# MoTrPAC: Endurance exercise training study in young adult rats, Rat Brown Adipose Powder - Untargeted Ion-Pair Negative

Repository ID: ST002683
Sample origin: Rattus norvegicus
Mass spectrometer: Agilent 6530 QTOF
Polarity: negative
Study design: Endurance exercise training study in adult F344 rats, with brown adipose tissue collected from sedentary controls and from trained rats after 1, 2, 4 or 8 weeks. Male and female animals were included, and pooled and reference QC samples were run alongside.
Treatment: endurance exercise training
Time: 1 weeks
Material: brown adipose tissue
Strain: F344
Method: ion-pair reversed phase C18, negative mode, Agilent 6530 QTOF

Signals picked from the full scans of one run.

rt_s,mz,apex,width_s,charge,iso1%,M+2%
335,431.029,9.3e3,6,-,-,-
335,645.052,8.0e3,4,-,-,-
335,385.971,7.5e3,5,-,-,-
335,467.974,7.2e3,6,1,27,-
335,390.977,5.9e3,8,-,-,-
335,386.978,5.3e3,6,-,-,-
335,621.977,5.2e3,6,1,38,-
335,603.004,4.2e3,5,-,-,-
335,668.989,4.2e3,6,-,-,-
335,865.092,4.1e3,4,-,-,-
335,651.068,4.0e3,4,-,-,-
335,859.076,3.9e3,4,-,-,-
335,405.977,3.9e3,7,-,-,-
335,362.292,3.9e3,6,-,-,-
335,412.955,3.6e3,7,-,-,-
335,481.959,3.3e3,6,-,-,-
335,1133.121,3.3e3,4,-,-,-
335,1139.137,3.2e3,4,-,-,-
335,667.036,2.6e3,5,-,-,-
335,624.986,2.6e3,4,-,-,-
335,443.890,2.5e3,6,-,-,-
335,561.933,2.5e3,5,-,-,-
335,1155.104,2.5e3,4,-,-,-
335,370.967,2.4e3,4,-,-,-
336,473.003,1.1e4,4,1,26,-
336,102.976,6.6e3,9,-,-,-
336,433.177,5.8e3,5,-,-,-
336,494.984,3.3e3,4,-,-,-
336,747.049,3.2e3,4,-,-,-
336,470.982,2.9e3,6,-,-,-
336,355.961,2.8e3,6,-,-,-
337,214.989,6.3e3,6,-,-,-
337,442.073,5.2e3,4,-,-,-
337,263.994,4.6e3,39,-,-,-
337,258.980,4.4e3,6,-,-,-
337,103.921,3.7e3,11,-,-,-
337,318.999,3.4e3,6,-,-,-
337,392.969,3.1e3,5,-,-,-
337,391.167,2.8e3,6,-,-,-
339,118.925,5.7e3,8,-,-,-
339,363.921,3.1e3,33,-,-,-
339,201.958,2.9e3,9,-,-,-
340,232.976,6.9e3,16,-,-,-
340,479.913,4.5e3,5,-,-,-
340,561.918,2.6e3,5,-,-,-
341,99.926,6.1e3,20,-,-,-
341,288.950,4.8e3,12,-,-,-
341,424.925,3.5e3,10,-,-,-
341,370.954,3.2e3,12,-,-,-
341,452.957,2.5e3,13,-,-,-
341,463.936,2.4e3,11,-,-,-
342,132.924,1.1e4,15,-,-,-
342,303.953,1.0e4,11,1,31,-
342,363.973,9.6e3,10,1,20,-
342,115.921,7.4e3,14,-,-,-
342,402.946,6.4e3,7,-,-,-
342,100.934,6.4e3,17,-,-,-
342,445.978,5.5e3,10,1,29,-
342,317.969,5.3e3,10,-,-,-
342,499.953,4.4e3,12,-,-,-
342,286.950,4.2e3,8,-,-,-
342,342.924,4.2e3,8,-,-,-
342,202.929,3.8e3,12,-,-,-
342,521.961,3.1e3,10,1,43,-
342,444.937,2.8e3,10,-,-,-
342,385.958,2.7e3,11,-,-,-
342,528.186,2.6e3,5,-,-,-
342,404.941,2.5e3,8,-,-,-
342,377.989,2.4e3,12,-,-,-
343,595.939,1.2e4,6,1,37,-
343,175.024,7.8e3,6,-,-,-
343,399.939,7.2e3,8,1,21,-
343,308.987,6.5e3,6,-,-,-
343,135.030,5.6e3,8,-,-,-
343,593.949,4.7e3,6,-,-,-
343,330.999,4.6e3,11,-,-,-
343,444.994,4.6e3,6,-,-,-
343,424.929,3.8e3,9,-,-,-
343,413.002,3.8e3,12,-,-,-
343,146.046,3.7e3,12,-,-,-
343,575.938,3.7e3,9,-,-,-
343,124.008,3.2e3,8,-,-,-
343,434.984,3.2e3,5,-,-,-
343,251.016,3.1e3,6,-,-,-
343,273.943,3.1e3,5,-,-,-
343,580.972,2.4e3,9,-,-,-
344,380.030,1.0e4,7,-,-,-
344,369.008,9.7e3,6,1,19,-
344,145.014,8.2e3,6,-,-,-
344,689.018,7.9e3,5,1,39,-
344,111.009,7.2e3,7,-,-,-
344,365.036,6.6e3,6,-,-,-
344,57.035,5.7e3,6,-,-,-
344,525.044,5.6e3,6,1,50,-
344,384.974,5.6e3,6,-,-,-
344,83.014,4.0e3,6,-,-,-
344,433.961,4.0e3,6,-,-,-
344,677.942,3.7e3,6,-,-,-
344,189.004,3.6e3,9,-,-,-
344,117.929,3.6e3,16,-,-,-
344,352.981,3.5e3,10,-,-,-
344,447.964,3.5e3,5,-,-,-
344,526.996,3.0e3,8,-,-,-
344,523.031,3.0e3,6,-,-,-
344,466.976,2.9e3,9,-,-,-
344,431.963,2.4e3,6,-,-,-
345,141.017,9.2e3,16,-,-,-
345,589.107,6.5e3,6,-,-,-
345,593.031,6.1e3,6,1,32,-
345,399.029,6.0e3,8,1,35,-
345,366.017,5.6e3,6,-,-,-
345,312.095,5.6e3,7,-,-,-
345,181.012,5.5e3,8,-,-,-
345,451.007,5.5e3,7,-,-,-
345,85.030,4.7e3,5,-,-,-
345,575.021,4.6e3,6,-,-,-
345,397.033,3.8e3,9,-,-,-
345,270.978,3.8e3,10,-,-,-
345,509.033,3.5e3,5,-,-,-
345,107.037,3.4e3,4,-,-,-
345,516.007,3.3e3,5,-,-,-
345,255.012,3.2e3,11,-,-,-
345,304.064,3.1e3,6,-,-,-
345,782.096,3.1e3,4,-,-,-
345,771.018,3.0e3,4,-,-,-
345,462.032,2.8e3,7,-,-,-
345,668.101,2.7e3,5,-,-,-
345,368.952,2.5e3,9,-,-,-
345,151.001,2.4e3,4,-,-,-
346,382.031,1.2e4,9,1,24,53
346,302.067,7.9e3,7,-,-,-
346,475.010,5.9e3,7,1,33,-
346,481.946,5.4e3,7,1,37,-
346,521.046,4.3e3,7,-,-,-
346,434.990,4.2e3,8,-,-,-
346,669.017,3.9e3,5,-,-,-
346,114.935,2.5e3,15,-,-,-
346,337.016,2.4e3,10,-,-,-
346,510.970,2.4e3,9,-,-,-
347,464.033,2.9e3,7,-,-,-
347,509.965,2.4e3,10,-,-,-
347,597.032,2.4e3,7,-,-,-
348,471.106,3.1e3,6,-,-,-
350,267.936,5.8e3,8,1,21,-
350,367.916,2.7e3,8,-,-,-
350,455.995,2.4e3,6,-,-,-
351,234.978,9.5e3,8,-,-,-
351,365.920,6.5e3,6,-,-,-
351,251.975,5.4e3,9,-,-,-
351,236.973,4.2e3,6,-,-,-
351,131.947,2.8e3,7,-,-,-
352,119.036,5.1e3,6,-,-,-
352,321.964,2.8e3,15,-,-,-
352,211.961,2.6e3,6,-,-,-
353,102.977,6.0e3,9,-,-,-
353,290.946,3.3e3,19,-,-,-
353,308.958,2.6e3,5,-,-,-
354,591.179,4.8e3,3,1,18,-
354,500.127,4.2e3,4,-,-,-
355,447.960,1.2e4,3,-,-,-
355,308.100,1.2e4,6,1,16,-
355,344.970,9.1e3,4,1,28,-
355,491.095,6.5e3,3,-,-,-
355,228.946,4.9e3,7,-,-,-
355,419.070,4.9e3,4,-,-,-
355,437.071,4.8e3,4,-,-,-
355,383.048,4.8e3,9,-,-,-
355,455.081,2.9e3,4,-,-,-
356,343.021,1.3e4,6,-,-,-
356,316.036,6.8e3,6,-,-,-
356,406.076,6.7e3,3,-,-,-
356,759.726,6.3e3,6,-,-,-
356,401.058,6.2e3,7,1,18,-
356,462.981,5.6e3,5,-,-,-
356,560.957,5.3e3,5,-,-,-
356,185.014,4.8e3,4,-,-,-
356,288.998,4.0e3,6,-,-,-
356,419.964,3.5e3,4,-,-,-
356,307.009,3.1e3,5,-,-,-
356,171.007,2.5e3,3,-,-,-
357,888.633,9.2e3,5,-,-,-
357,163.026,8.0e3,6,-,-,-
357,680.046,6.6e3,5,-,-,-
357,790.655,5.8e3,5,-,-,-
357,101.026,5.2e3,6,-,-,-
357,857.703,5.1e3,5,-,-,-
357,285.023,4.1e3,4,-,-,-
357,586.855,4.0e3,5,-,-,-
357,772.878,3.4e3,5,-,-,-
357,103.005,2.9e3,6,-,-,-
357,692.678,2.5e3,6,-,-,-
358,488.878,9.1e3,5,-,-,-
358,446.821,7.9e3,7,-,-,-
358,80.967,7.9e3,4,-,-,-
358,618.163,7.0e3,5,-,-,-
358,110.977,5.9e3,4,-,-,-
358,716.139,5.6e3,5,-,-,-
358,510.860,4.8e3,6,-,-,-
358,544.798,4.5e3,7,-,-,-
358,642.774,3.6e3,7,-,-,-
